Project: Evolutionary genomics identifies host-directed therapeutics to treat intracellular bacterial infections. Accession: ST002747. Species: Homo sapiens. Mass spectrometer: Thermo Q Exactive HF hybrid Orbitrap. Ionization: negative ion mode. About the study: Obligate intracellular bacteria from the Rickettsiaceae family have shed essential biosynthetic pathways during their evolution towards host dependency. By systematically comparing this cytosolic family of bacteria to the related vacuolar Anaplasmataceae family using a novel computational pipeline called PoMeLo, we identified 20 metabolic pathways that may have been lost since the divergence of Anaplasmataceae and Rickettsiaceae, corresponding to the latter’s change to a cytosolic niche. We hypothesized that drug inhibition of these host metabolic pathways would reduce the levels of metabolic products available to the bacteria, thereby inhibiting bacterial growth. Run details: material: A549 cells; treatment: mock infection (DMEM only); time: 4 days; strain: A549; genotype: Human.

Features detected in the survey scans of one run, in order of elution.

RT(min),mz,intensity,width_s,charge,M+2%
7.33,146.0457,1.4e5,5,-,-
7.34,162.8002,4.9e5,6,-,-
7.35,317.8302,2.2e5,15,-,-
7.36,126.8809,4.4e5,21,-,-
7.36,160.0614,2.5e5,3,-,-
7.36,125.8729,1.4e5,4,-,-
7.36,136.8630,1.1e6,18,-,-
7.36,160.8805,5.8e5,8,-,-
7.36,162.8783,5.4e5,8,-,-
7.36,162.8455,2.6e5,13,-,-
7.36,160.8483,2.6e5,10,-,-
7.36,196.8945,1.2e5,9,-,-
7.36,174.8647,1.1e5,19,-,-
7.36,185.8656,1.0e5,12,-,-
7.37,162.8316,2.4e5,11,-,-
7.37,191.8551,1.5e5,10,-,-
7.37,197.7589,1.5e5,3,-,-
7.38,90.9885,1.8e5,7,-,-
7.39,160.8056,5.7e5,3,-,-
7.39,162.8019,5.2e5,3,-,-
7.39,160.8358,3.0e5,4,-,-
7.39,160.8348,2.6e5,14,-,-
7.39,195.7618,1.3e5,7,-,-
7.40,78.9590,1.2e5,8,-,-
7.40,283.9454,1.4e5,3,-,-
7.40,195.8596,1.0e5,2,-,-
7.41,96.9696,1.2e6,14,-,-
7.41,166.8330,1.1e6,18,-,-
7.41,320.0920,2.8e5,3,-,-
7.41,91.0202,2.2e5,8,-,-
7.41,293.9740,1.7e5,2,-,-
7.41,186.8655,1.7e5,9,-,-
7.41,277.0329,1.4e5,2,-,-
7.42,258.0564,5.8e5,3,1,-
7.42,154.9281,3.8e5,7,-,-
7.42,94.9251,3.1e5,22,-,-
7.42,187.9417,2.6e5,2,-,-
7.42,111.0199,1.4e5,2,-,-
7.42,148.0437,1.2e5,3,-,-
7.42,302.0244,1.2e5,2,-,-
7.42,339.8978,1.1e5,2,-,-
7.42,92.9280,4.8e5,22,-,-
7.42,90.9875,2.5e5,9,-,-
7.42,155.0098,2.3e5,1,-,-
7.42,242.0517,2.2e5,2,-,-
7.42,257.0626,2.1e5,3,-,-
7.42,164.9568,1.5e5,5,-,-
7.42,142.9817,1.3e5,3,-,-
7.43,266.0881,1.0e6,2,-,-
7.43,268.1038,5.8e5,2,-,-
7.43,293.0490,4.6e5,2,-,-
7.43,113.0243,4.4e5,2,-,-
7.43,161.0455,3.4e5,2,-,-
7.43,119.0348,2.9e5,3,-,-
7.43,143.0349,2.6e5,2,-,-
7.43,71.0138,2.5e5,2,-,-
7.43,220.0825,2.2e5,2,-,-
7.43,101.0244,2.1e5,2,-,-
7.43,258.9158,1.6e5,3,-,-
7.43,232.9443,1.0e5,3,-,-
7.43,156.0938,1.0e5,4,-,-
7.44,113.0066,4.8e5,2,-,-
7.44,112.9624,4.4e5,2,-,-
7.44,646.8567,1.9e5,2,-,-
7.44,714.8446,1.9e5,1,-,-
7.44,753.8512,9.9e4,3,-,-
7.46,113.3245,1.2e5,2,-,-
7.48,68.9956,3.9e5,3,-,-
7.50,306.9191,8.9e5,5,-,-
7.50,180.9276,5.5e5,7,-,-
7.50,170.9441,4.9e5,7,-,-
7.50,308.9162,2.8e5,6,-,-
7.50,376.9037,2.0e5,7,-,-
7.50,172.9412,1.9e5,5,-,-
7.50,385.0688,1.6e5,7,-,-
7.50,444.8914,1.5e5,2,-,-
7.50,658.8901,1.1e5,3,-,-
7.50,238.9316,8.8e5,6,-,-
7.50,240.9286,3.2e5,6,-,-
7.51,793.3621,2.3e5,4,-,-
7.51,691.8821,1.7e5,4,-,-
7.51,895.3432,1.5e5,8,-,-
7.52,65.4350,1.3e5,6,-,-
7.53,622.8918,8.1e5,15,-,-
7.53,62.2405,5.8e5,11,-,-
7.53,79.2374,4.7e5,11,-,-
7.53,62.2415,4.3e5,11,-,-
7.53,68.9955,3.9e5,3,-,-
7.53,79.2389,3.3e5,13,-,-
7.53,657.3871,3.1e5,5,-,-
7.53,96.2343,2.7e5,12,-,-
7.53,96.2362,2.1e5,12,-,-
7.53,113.2334,1.6e5,10,-,-
7.53,65.4341,1.5e5,11,-,-
7.53,72.9885,1.2e5,4,-,-
7.53,130.2282,1.2e5,10,-,-
7.54,84.9907,4.2e5,6,-,-
7.54,130.2306,1.2e5,4,-,-
7.57,249.0292,4.3e5,7,-,-
7.57,248.8851,4.3e5,4,-,-
